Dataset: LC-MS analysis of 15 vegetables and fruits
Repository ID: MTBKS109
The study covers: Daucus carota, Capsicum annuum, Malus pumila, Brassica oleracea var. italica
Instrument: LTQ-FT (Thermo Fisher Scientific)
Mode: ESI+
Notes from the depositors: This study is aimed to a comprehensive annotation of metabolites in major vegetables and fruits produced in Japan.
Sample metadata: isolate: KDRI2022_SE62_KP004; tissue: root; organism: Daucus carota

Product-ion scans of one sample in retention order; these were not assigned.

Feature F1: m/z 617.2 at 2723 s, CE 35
Ion m/z = 321.2 341.0 345.2 353.2 355.2 381.1 395.0 439.3 457.1 458.3 471.6 472.4 489.2 495.9 544.3 552.9 561.3 568.6 586.2 587.4 588.9 601.0
intensity = 23 48 14 100 25 21 17 14 62 28 22 16 46 13 15 17 17 16 52 19 79 39

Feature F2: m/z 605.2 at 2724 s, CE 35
Ion m/z = 290.4 303.1 340.2 354.0 355.1 357.2 358.2 415.2 433.2 443.1 444.2 476.2 477.4 520.0 521.6 544.4 569.9 576.7 587.4 588.3 589.3 597.4
intensity = 14 15 31 16 14 24 86 22 39 15 31 31 12 14 21 34 24 16 33 100 12 18

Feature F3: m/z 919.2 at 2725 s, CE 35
Ion m/z = 287.1
intensity = 100

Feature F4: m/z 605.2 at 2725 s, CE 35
Ion m/z = 194.9 297.2 309.0 321.2 339.3 357.2 363.2 421.1 439.1 440.3 443.1 475.3 476.2 529.0 554.8 560.6 561.2 568.7 569.4 583.1 587.2 596.3
intensity = 20 11 8 15 21 100 5 5 5 5 76 6 8 6 12 5 5 6 7 7 15 6

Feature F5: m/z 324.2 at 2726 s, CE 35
Ion m/z = 268.1
intensity = 100

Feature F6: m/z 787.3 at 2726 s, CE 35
Ion m/z = 287.1 294.9 397.4 482.3 514.2 518.5 557.1 582.4 583.3 599.3 605.7 647.1 655.6 695.4 750.1 750.9 755.9 759.9 768.3 769.3 772.7 774.6
intensity = 100 6 8 6 7 7 5 7 10 14 6 7 5 19 9 5 12 25 9 39 16 35

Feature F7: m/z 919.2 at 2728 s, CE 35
Ion m/z = 287.0
intensity = 100

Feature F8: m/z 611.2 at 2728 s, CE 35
Ion m/z = 280.5 287.0 298.4 303.2 316.3 345.1 358.2 395.6 411.2 413.2 430.9 446.5 447.2 449.0 464.9 478.5 479.2 489.2 521.3 574.8 593.1 601.8
intensity = 7 7 7 54 33 13 13 7 7 11 22 10 17 100 32 58 8 8 9 36 18 7

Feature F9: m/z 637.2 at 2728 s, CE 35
Ion m/z = 310.3 335.4 341.3 371.3 385.3 388.9 441.2 460.9 492.1 503.2 507.2 513.9 518.5 555.0 564.2 606.9 607.5 609.1 615.4 618.2 619.3 620.4
intensity = 6 13 11 14 5 38 6 7 6 6 8 12 5 10 11 100 11 6 6 16 33 25

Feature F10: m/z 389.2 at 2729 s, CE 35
Ion m/z = 150.9 195.1 208.9 219.1 227.1 237.1 353.2 361.1 371.0 379.9
intensity = 5 7 8 7 14 5 16 8 100 5

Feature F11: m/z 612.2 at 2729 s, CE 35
Ion m/z = 250.3 304.0 345.1 369.2 432.3 442.2 448.0 449.5 450.3 465.3 466.0 478.4 491.9 513.6 558.2 566.1 575.8 576.6 586.9 593.8 594.4 595.4
intensity = 15 24 19 15 15 16 72 100 51 61 81 16 26 26 20 20 19 16 16 31 25 31

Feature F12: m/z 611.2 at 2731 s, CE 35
Ion m/z = 303.1 316.3 327.3 345.1 349.3 369.4 407.2 412.6 431.2 447.0 449.0 455.0 459.4 465.1 478.3 479.0 489.3 546.0 557.2 566.7 575.1 593.1
intensity = 49 7 7 19 6 6 6 12 11 31 100 13 5 62 6 8 9 9 15 7 67 70
